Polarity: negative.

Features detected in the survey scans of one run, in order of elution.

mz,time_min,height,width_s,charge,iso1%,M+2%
152.896,2.35,3.5e1,7,-,-,-
162.885,2.38,4.1e0,2,-,-,-
119.045,2.40,1.1e1,4,-,-,-
229.012,2.42,1.0e1,5,-,-,-
276.975,2.42,5.1e0,4,-,-,-
509.052,2.43,1.6e1,6,-,-,-
565.042,2.43,1.2e1,4,-,-,-
161.045,2.45,1.4e1,6,-,-,-
358.021,2.46,1.5e1,4,-,-,-
134.858,2.47,6.0e0,3,-,-,-
116.926,2.48,2.1e1,9,-,-,-
611.136,2.48,1.4e1,6,-,-,-
141.017,2.48,8.1e0,2,-,-,-
335.129,2.49,1.4e1,3,-,-,-
450.050,2.50,2.8e1,4,-,-,-
183.013,2.50,1.9e1,6,-,-,-
612.146,2.51,5.4e0,5,-,-,-
102.949,2.53,2.1e1,15,-,-,-
134.862,2.53,8.7e0,6,-,-,-
132.869,2.53,7.1e0,8,-,-,-
114.944,2.53,6.1e0,3,-,-,-
309.063,2.54,5.0e1,3,-,-,-
162.892,2.55,7.2e0,10,-,-,-
376.054,2.55,1.0e1,3,-,-,-
715.066,2.55,2.0e0,4,-,-,-
147.043,2.57,3.5e1,3,-,-,-
103.056,2.57,1.9e1,2,-,-,-
535.077,2.57,9.1e0,9,-,-,-
461.028,2.58,3.1e1,3,-,-,-
495.041,2.58,2.3e1,4,-,-,-
146.936,2.58,8.1e0,7,-,-,-
493.019,2.59,4.3e1,4,-,-,-
434.001,2.60,2.5e1,4,-,-,-
103.920,2.61,1.0e1,5,-,-,-
373.035,2.62,3.6e1,4,-,-,-
102.945,2.63,1.5e1,2,-,-,-
119.000,2.64,3.6e0,5,-,-,-
101.939,2.65,5.1e0,5,-,-,-
373.043,2.66,3.3e1,5,-,-,-
114.054,2.66,2.3e1,3,-,-,-
156.062,2.66,1.5e1,7,-,-,-
611.139,2.66,1.3e1,3,-,-,-
118.989,2.66,5.9e0,5,-,-,-
116.926,2.67,1.9e1,6,-,-,-
103.921,2.67,8.4e0,4,-,-,-
436.020,2.67,4.1e0,4,-,-,-
113.020,2.68,6.0e0,3,-,-,-
466.049,2.69,4.4e1,4,-,-,-
451.063,2.69,1.8e1,2,-,-,-
152.899,2.70,1.3e1,6,-,-,-
145.920,2.70,3.0e0,4,-,-,-
162.981,2.71,8.1e0,6,-,-,-
161.042,2.71,3.0e0,4,-,-,-
218.102,2.71,2.4e1,3,-,-,-
358.024,2.75,1.5e1,6,-,-,-
338.089,2.75,7.1e0,3,-,-,-
183.873,2.76,2.0e0,5,-,-,-
279.954,2.77,4.3e1,3,-,-,-
373.039,2.77,3.7e1,5,-,-,-
419.019,2.77,2.0e1,3,-,-,-
183.014,2.77,1.7e1,13,-,-,-
477.038,2.79,8.3e0,5,-,-,-
506.066,2.79,7.1e0,3,-,-,-
173.871,2.80,4.1e0,4,-,-,-
159.894,2.81,6.1e0,6,-,-,-
184.939,2.81,3.0e0,3,-,-,-
132.864,2.83,6.1e0,10,-,-,-
134.860,2.84,6.1e0,3,-,-,-
447.201,2.84,4.6e0,3,-,-,-
116.925,2.85,1.9e1,7,-,-,-
576.999,2.86,4.9e1,4,-,-,-
152.896,2.86,1.3e1,3,-,-,-
479.868,2.86,4.3e0,4,-,-,-
414.086,2.87,4.7e1,4,-,-,-
197.042,2.87,4.5e1,2,-,-,-
613.179,2.88,6.1e0,4,-,-,-
353.093,2.88,5.0e1,4,-,-,-
161.889,2.91,3.0e0,5,-,-,-
118.992,2.92,9.1e0,7,-,-,-
170.828,2.92,7.1e0,3,-,-,-
136.912,2.92,4.1e0,3,-,-,-
178.967,2.92,3.0e0,4,-,-,-
146.933,2.93,9.1e0,6,-,-,-
513.195,2.93,4.1e0,6,-,-,-
464.052,2.93,3.0e0,3,-,-,-
889.224,2.93,3.0e1,4,-,-,-
142.941,2.93,3.0e0,3,-,-,-
569.181,2.95,3.3e1,3,-,-,-
428.036,2.96,1.1e1,5,-,-,-
117.928,2.96,6.1e0,5,-,-,-
183.013,2.98,2.0e1,28,-,-,-
781.117,2.98,1.2e1,3,-,-,-
186.874,2.98,7.1e0,3,-,-,-
480.972,2.98,1.3e1,4,-,-,-
103.917,2.98,1.3e1,8,-,-,-
100.929,2.98,5.1e0,5,-,-,-
134.985,3.01,7.1e0,4,-,-,-
358.997,3.01,5.1e0,4,-,-,-
162.982,3.02,8.1e0,4,-,-,-
132.870,3.02,8.1e0,4,-,-,-
